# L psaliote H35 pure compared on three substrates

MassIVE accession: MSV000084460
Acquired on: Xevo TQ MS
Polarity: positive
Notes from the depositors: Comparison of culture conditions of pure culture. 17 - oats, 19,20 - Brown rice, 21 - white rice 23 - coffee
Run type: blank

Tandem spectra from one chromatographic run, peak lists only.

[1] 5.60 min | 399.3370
382.355(600) 381.347(858) 361.770(236) 361.755(589) 358.948(246)
355.130(291) 354.716(254) 341.270(1000) 319.218(846) 318.924(246)
318.786(396) 317.814(318) 317.190(425) 315.847(239) 300.311(418)
283.261(403) 283.237(223) 276.782(343) 272.855(664) 257.221(261)
256.218(246) 241.199(716) 231.180(366) 213.169(246) 189.165(261)
185.130(381) 184.073(261) 163.108(362) 158.862(276) 135.116(224)
117.959(411) 109.071(1000) 106.082(351) 97.101(530) 95.083(575)
93.069(261)

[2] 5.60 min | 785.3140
783.595(169) 783.559(132) 740.195(331) 739.217(116) 711.330(165)
668.124(168) 665.143(618) 654.479(113) 649.324(165) 612.660(187)
577.497(138) 576.774(199) 576.519(349) 576.491(307) 575.503(492)
547.590(113) 497.103(263) 481.394(248) 416.935(135) 350.159(196)
343.377(392) 338.297(189) 338.270(135) 337.400(135) 337.270(1000)
314.279(451) 314.261(134) 313.969(144) 313.276(949) 276.075(190)
263.244(110) 257.252(125) 243.025(150) 185.089(119) 184.073(424)
107.086(116)

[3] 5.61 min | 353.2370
353.236(132) 314.110(108) 313.813(216) 313.322(131) 313.210(119)
311.105(205) 304.150(112) 273.775(131) 273.045(112) 271.150(192)
271.136(154) 269.218(104) 264.195(104) 262.226(131) 261.235(167)
261.219(123) 261.071(108) 256.877(104) 255.872(112) 254.869(1000)
231.904(228) 210.883(148) 210.869(106) 187.150(209) 183.126(131)
182.885(123) 179.143(194) 174.073(187) 170.872(220) 166.884(164)
160.990(108) 149.130(276) 146.006(104) 137.995(142) 119.087(278)
114.989(112)

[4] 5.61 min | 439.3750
421.379(150) 400.367(294) 399.361(1000) 398.442(60) 397.343(47)
397.283(55) 377.214(42) 357.150(63) 351.120(44) 341.232(45)
319.793(92) 315.801(51) 311.841(40) 255.204(73) 246.949(46)
233.187(54) 222.093(40) 215.176(41) 205.192(55) 184.073(61)
161.133(71) 149.135(51) 140.146(41) 115.970(52) 97.964(52)
97.067(73)

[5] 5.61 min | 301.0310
287.110(154) 273.007(200) 264.201(137) 263.237(240) 258.994(137)
245.235(606) 243.173(251) 237.866(428) 236.877(303) 225.156(143)
221.902(217) 218.939(149) 218.873(164) 217.895(439) 217.864(375)
216.901(131) 212.249(566) 204.074(154) 201.886(171) 200.059(137)
196.894(320) 190.871(441) 190.860(411) 189.863(977) 188.014(263)
177.870(360) 176.861(137) 172.863(1000) 171.856(646) 170.868(360)
163.078(131) 157.893(131) 150.144(131) 140.146(206) 139.864(149)
88.020(280)

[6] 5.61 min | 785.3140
740.419(159) 729.162(189) 718.256(207) 685.381(308) 638.985(101)
615.491(421) 576.508(326) 575.523(313) 575.498(302) 575.469(153)
566.202(95) 565.283(104) 558.656(107) 551.348(104) 537.168(107)
525.104(122) 509.586(107) 498.080(122) 496.518(128) 425.312(128)
382.963(98) 344.273(128) 338.276(274) 337.273(1000) 337.175(159)
314.276(143) 313.274(888) 273.181(156) 265.077(134) 263.241(104)
239.229(95) 184.088(209) 184.074(484) 156.097(149) 117.091(137)
87.046(137)

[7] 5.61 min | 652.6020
637.582(94) 633.536(93) 620.535(342) 588.258(94) 572.247(102)
531.238(119) 531.215(126) 529.222(151) 474.133(131) 473.170(93)
473.148(125) 461.152(99) 459.098(144) 434.306(117) 429.122(104)
417.837(97) 391.755(117) 360.772(159) 356.286(378) 353.273(119)
353.254(106) 340.288(693) 339.287(1000) 335.255(184) 314.272(184)
310.106(107) 309.102(440) 309.082(153) 289.121(243) 279.231(206)
265.253(154) 197.078(99) 189.009(124) 184.073(355) 179.138(111)
93.073(140)

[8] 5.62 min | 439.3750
423.359(64) 418.742(44) 400.366(280) 399.361(1000) 391.708(46)
382.352(67) 381.700(43) 381.359(58) 357.138(43) 351.297(112)
319.788(168) 316.788(45) 313.251(134) 229.198(41) 217.194(53)
215.167(42) 210.182(51) 201.163(51) 185.131(41) 184.076(173)
177.162(44) 170.001(68) 159.112(46) 155.992(42) 145.093(61)
135.116(45) 122.970(58) 111.124(234) 97.066(196) 95.085(155)
81.070(43)

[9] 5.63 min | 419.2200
397.799(90) 373.386(115) 364.180(206) 363.177(174) 358.212(96)
337.279(197) 335.193(101) 333.706(99) 333.139(101) 319.798(282)
319.188(178) 317.180(344) 307.110(358) 291.039(146) 287.112(155)
283.239(191) 281.236(152) 259.831(104) 252.042(186) 251.059(126)
251.041(100) 227.182(127) 201.147(219) 195.040(146) 191.041(90)
190.130(183) 188.974(99) 187.152(172) 184.074(1000) 177.167(101)
175.146(231) 174.003(135) 149.135(175) 95.082(96) 93.869(321)
86.097(107)

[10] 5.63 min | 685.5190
669.315(127) 669.262(286) 644.385(104) 639.353(201) 624.426(100)
613.416(178) 558.140(120) 547.930(124) 546.462(170) 545.446(297)
543.440(378) 541.973(116) 530.279(108) 520.730(104) 478.421(143)
440.796(100) 429.092(259) 426.156(108) 421.241(108) 393.129(104)
379.237(104) 375.734(100) 355.066(112) 351.254(313) 343.132(120)
341.009(212) 337.291(170) 309.072(268) 268.080(197) 217.108(174)
213.047(166) 209.065(162) 208.023(262) 184.074(1000) 89.058(104)
73.045(154)

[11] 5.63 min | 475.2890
446.364(132) 443.225(192) 438.434(82) 438.194(311) 438.169(158)
419.234(162) 415.168(97) 397.163(1000) 396.109(167) 395.153(179)
392.010(132) 382.163(292) 382.075(82) 375.770(80) 375.106(167)
371.097(122) 364.663(92) 364.170(97) 363.170(684) 351.169(147)
351.067(115) 321.162(120) 308.097(85) 307.120(241) 307.104(162)
305.057(87) 302.923(150) 290.046(82) 282.183(82) 272.106(107)
251.197(162) 251.045(189) 183.067(80) 175.099(95) 124.984(87)
95.085(112)

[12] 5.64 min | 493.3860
493.385(1000) 454.349(119) 453.128(78) 441.248(211) 423.233(102)
414.144(98) 414.120(171) 412.131(474) 411.453(91) 411.385(229)
411.180(96) 410.151(82) 410.130(293) 409.236(145) 372.706(78)
370.103(89) 369.094(109) 367.088(277) 366.100(74) 365.803(130)
346.837(89) 331.182(142) 315.231(76) 302.018(269) 294.966(74)
293.139(81) 285.004(124) 265.253(162) 243.171(74) 233.986(74)
220.054(157) 175.059(94) 160.972(94) 155.068(104) 145.107(74)
67.056(135)

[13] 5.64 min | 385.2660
370.022(394) 357.012(676) 355.056(605) 348.227(1000) 345.278(408)
345.163(771) 343.153(380) 329.928(592) 322.819(324) 320.192(338)
319.191(676) 305.831(859) 301.218(338) 298.126(423) 297.981(817)
285.909(324) 284.905(320) 284.891(389) 266.258(338) 264.976(324)
260.896(310) 256.865(662) 254.003(718) 249.104(352) 216.186(436)
211.901(535) 198.929(507) 192.997(521) 176.150(831) 155.073(296)
146.968(324) 138.969(378) 133.106(845) 105.030(986) 102.098(352)
87.045(380)

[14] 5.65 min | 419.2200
399.288(143) 377.080(169) 363.175(371) 352.306(198) 347.144(143)
338.025(169) 336.220(384) 336.030(211) 319.191(181) 311.282(135)
309.195(143) 308.062(135) 292.044(219) 286.974(181) 286.092(310)
286.081(265) 276.852(152) 251.053(270) 248.227(143) 245.225(143)
243.205(207) 233.099(304) 229.196(131) 207.862(135) 203.018(126)
185.071(126) 184.074(1000) 177.058(139) 172.981(147) 145.010(173)
142.984(316) 121.099(147) 109.103(207) 104.108(261) 100.969(186)
86.097(320)

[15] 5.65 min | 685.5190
623.646(295) 614.415(158) 613.406(145) 606.204(103) 595.106(168)
575.034(123) 546.457(130) 545.463(622) 520.030(103) 517.224(106)
499.166(113) 469.083(144) 468.989(106) 444.301(147) 405.256(247)
387.208(206) 369.260(123) 361.227(110) 355.065(284) 350.668(120)
342.013(117) 323.252(267) 309.077(120) 303.195(106) 289.123(134)
285.272(123) 281.047(171) 247.183(223) 233.116(250) 215.001(103)
193.052(127) 185.134(103) 184.075(1000) 174.083(185) 133.078(134)
69.071(106)

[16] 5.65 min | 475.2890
459.362(142) 446.270(322) 438.347(74) 438.185(395) 437.181(133)
419.228(79) 415.184(119) 415.167(91) 413.198(74) 405.121(79)
397.167(1000) 397.119(116) 397.023(86) 396.131(83) 386.321(83)
380.666(71) 377.046(83) 364.183(167) 363.171(977) 349.167(91)
321.891(79) 313.023(135) 311.758(102) 307.111(322) 292.984(76)
288.842(86) 278.780(123) 251.045(425) 245.109(282) 240.231(76)
217.039(88) 175.143(106) 171.052(128) 155.072(71) 151.095(74)
103.040(133)

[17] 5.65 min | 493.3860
493.388(1000) 480.527(78) 455.327(116) 421.230(68) 412.112(391)
411.139(137) 410.987(75) 410.130(291) 406.728(85) 387.257(69)
383.130(66) 372.769(96) 370.115(81) 369.690(75) 366.139(117)
356.702(66) 353.210(98) 339.073(77) 327.223(84) 322.805(66)
320.795(78) 285.014(68) 282.129(75) 270.121(109) 232.810(103)
221.093(73) 206.004(64) 193.154(132) 184.092(85) 184.076(192)
181.056(94) 149.134(71) 133.090(94) 119.081(69) 109.107(219)
67.053(68)

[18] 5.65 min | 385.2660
368.231(224) 354.161(224) 348.255(294) 347.148(721) 342.171(224)
327.229(210) 327.176(357) 313.130(329) 306.835(224) 305.283(322)
304.841(245) 298.803(224) 298.102(238) 297.106(203) 296.056(315)
294.968(252) 288.696(252) 284.831(182) 276.044(210) 275.843(217)
275.079(182) 252.095(322) 248.874(217) 244.101(483) 242.902(217)
221.134(343) 201.168(238) 184.984(259) 178.968(301) 177.082(266)
155.076(468) 155.055(1000) 137.134(196) 130.999(182) 101.064(294)
83.087(252)

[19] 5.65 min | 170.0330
168.079(55) 146.069(201) 145.109(91) 131.006(94) 130.966(82)
130.010(494) 129.952(43) 128.950(337) 128.061(52) 116.128(46)
114.972(113) 113.963(73) 112.981(63) 102.012(82) 96.964(1000)
88.984(97) 86.018(42) 55.936(95)

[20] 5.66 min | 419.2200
405.102(177) 379.221(213) 378.337(214) 363.170(252) 356.171(209)
353.305(348) 343.057(171) 338.196(204) 337.168(155) 334.146(166)
307.113(559) 295.182(182) 293.032(246) 291.034(262) 275.065(268)
271.800(155) 251.250(193) 251.050(289) 225.046(166) 217.198(305)
215.168(179) 205.190(220) 192.022(327) 184.076(1000) 184.064(522)
183.123(198) 172.987(177) 165.092(177) 159.114(469) 137.061(161)
133.103(265) 131.066(161) 111.118(225) 106.072(273) 81.074(193)

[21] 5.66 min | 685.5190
683.527(171) 669.362(219) 650.623(171) 638.313(183) 625.428(195)
566.143(207) 544.756(213) 525.191(195) 484.058(177) 467.381(231)
446.277(207) 429.097(384) 425.238(254) 421.172(177) 412.319(266)
409.149(426) 391.271(183) 375.251(213) 371.693(248) 351.150(461)
349.142(207) 342.011(177) 337.172(166) 335.189(260) 331.761(526)
319.224(237) 304.265(390) 289.146(213) 275.003(414) 221.083(189)
184.071(1000) 173.085(195) 166.062(195) 161.046(237) 121.066(183)
101.062(166)

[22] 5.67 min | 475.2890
475.292(100) 459.278(87) 438.184(204) 431.134(85) 420.076(102)
419.234(151) 415.167(190) 397.205(123) 397.160(483) 395.153(75)
393.112(112) 373.049(60) 364.184(73) 364.166(68) 363.164(1000)
361.414(79) 360.076(183) 351.067(62) 350.175(77) 337.396(74)
325.020(58) 314.161(126) 309.079(83) 307.110(392) 299.023(115)
289.190(175) 276.784(245) 273.781(147) 251.039(134) 239.908(141)
228.045(98) 218.063(68) 184.082(141) 184.071(78) 147.945(64)
133.089(60)

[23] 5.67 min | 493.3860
493.387(1000) 479.232(77) 478.482(86) 455.183(135) 452.487(138)
417.229(158) 416.225(77) 413.177(75) 412.231(75) 412.142(130)
412.112(296) 411.146(84) 410.133(253) 392.023(97) 373.714(129)
372.101(124) 371.100(400) 370.117(83) 370.097(75) 369.104(191)
366.097(90) 321.107(104) 312.059(81) 287.945(88) 282.038(185)
254.077(194) 250.781(176) 227.034(79) 221.054(86) 184.078(112)
163.153(75) 155.075(82) 151.086(86) 121.104(97) 109.107(84)
109.097(115)

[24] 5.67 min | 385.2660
365.147(431) 354.292(343) 353.267(775) 350.395(807) 350.169(821)
345.147(377) 345.115(1000) 341.062(350) 339.104(444) 335.176(512)
325.119(350) 317.162(390) 309.808(404) 295.267(377) 287.111(350)
286.826(417) 281.130(377) 278.864(363) 277.094(404) 274.141(552)
267.961(363) 258.870(512) 255.863(444) 242.893(390) 238.066(404)
228.898(336) 214.916(484) 214.139(875) 212.911(780) 201.168(619)
195.828(538) 195.040(646) 177.119(619) 165.935(363) 155.071(632)

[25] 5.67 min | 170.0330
156.084(120) 156.014(508) 155.083(705) 155.071(222) 154.068(262)
145.110(100) 145.093(114) 144.093(100) 132.907(124) 132.899(272)
131.999(900) 130.010(1000) 129.946(108) 129.110(98) 128.956(402)
128.947(593) 113.958(354) 112.960(244) 110.964(108) 101.051(108)
98.095(154) 96.962(931) 93.059(108) 89.940(131) 88.983(162)
86.068(119) 86.022(346) 78.994(300) 73.050(131) 72.041(107)
71.934(97) 70.960(110)

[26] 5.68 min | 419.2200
402.336(359) 397.284(236) 389.304(277) 388.324(219) 384.708(192)
370.314(249) 363.169(979) 353.283(175) 336.883(179) 336.034(171)
319.195(394) 307.110(350) 297.256(192) 286.073(442) 285.268(223)
281.224(306) 251.042(873) 241.906(179) 217.195(271) 213.044(175)
205.201(332) 203.034(192) 193.092(227) 190.172(179) 184.077(1000)
184.060(219) 177.055(184) 177.036(210) 173.130(258) 159.114(302)
147.119(280) 147.035(197) 142.992(206) 135.117(275) 107.088(363)

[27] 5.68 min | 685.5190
620.523(250) 614.400(323) 613.407(399) 589.450(226) 586.646(388)
547.426(234) 546.444(267) 545.479(357) 545.454(932) 541.778(226)
515.286(218) 502.176(331) 491.169(218) 433.130(234) 430.077(291)
429.098(436) 407.142(299) 389.224(226) 368.315(242) 351.177(275)
351.148(630) 343.011(396) 342.020(363) 335.163(283) 317.178(391)
313.269(283) 276.079(299) 247.141(218) 227.032(218) 186.127(299)
184.070(1000) 160.976(306) 155.070(267) 107.096(315)

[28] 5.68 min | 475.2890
438.193(360) 438.173(76) 435.264(104) 434.133(83) 419.262(101)
419.235(110) 415.178(138) 397.163(579) 396.116(68) 395.931(64)
392.187(68) 391.295(92) 379.167(68) 365.450(81) 364.183(81)
363.169(1000) 351.135(102) 351.074(70) 337.278(347) 327.096(92)
326.906(68) 309.119(75) 309.103(85) 307.179(139) 307.118(281)
307.104(320) 305.949(81) 302.064(102) 267.187(355) 259.075(70)
258.069(392) 252.046(72) 251.042(138) 230.036(92) 189.011(64)
173.083(72)

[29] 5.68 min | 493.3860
493.387(1000) 478.334(75) 468.438(61) 453.105(56) 452.199(309)
428.132(127) 416.240(80) 412.701(78) 412.135(210) 412.120(414)
411.129(94) 410.123(374) 393.083(78) 371.095(134) 370.098(61)
369.103(100) 354.705(56) 339.928(109) 329.218(139) 327.839(60)
308.258(61) 305.083(58) 289.120(105) 287.077(56) 248.242(61)
247.238(59) 240.199(78) 217.100(71) 199.091(61) 194.017(99)
184.075(148) 139.116(92) 133.088(90) 109.104(173) 107.089(69)
104.110(81)

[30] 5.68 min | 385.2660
371.290(1000) 371.134(345) 369.036(381) 367.682(677) 346.249(535)
339.053(369) 324.999(722) 318.242(713) 303.204(622) 302.983(452)
302.881(476) 294.845(464) 282.137(476) 271.849(357) 259.865(416)
253.124(345) 248.101(416) 241.818(487) 239.781(333) 233.103(927)
233.004(309) 227.923(666) 223.155(392) 215.873(392) 200.901(369)
198.135(523) 193.050(832) 184.069(832) 165.133(309) 163.110(342)
155.075(322) 120.003(570) 103.037(357) 93.070(404)
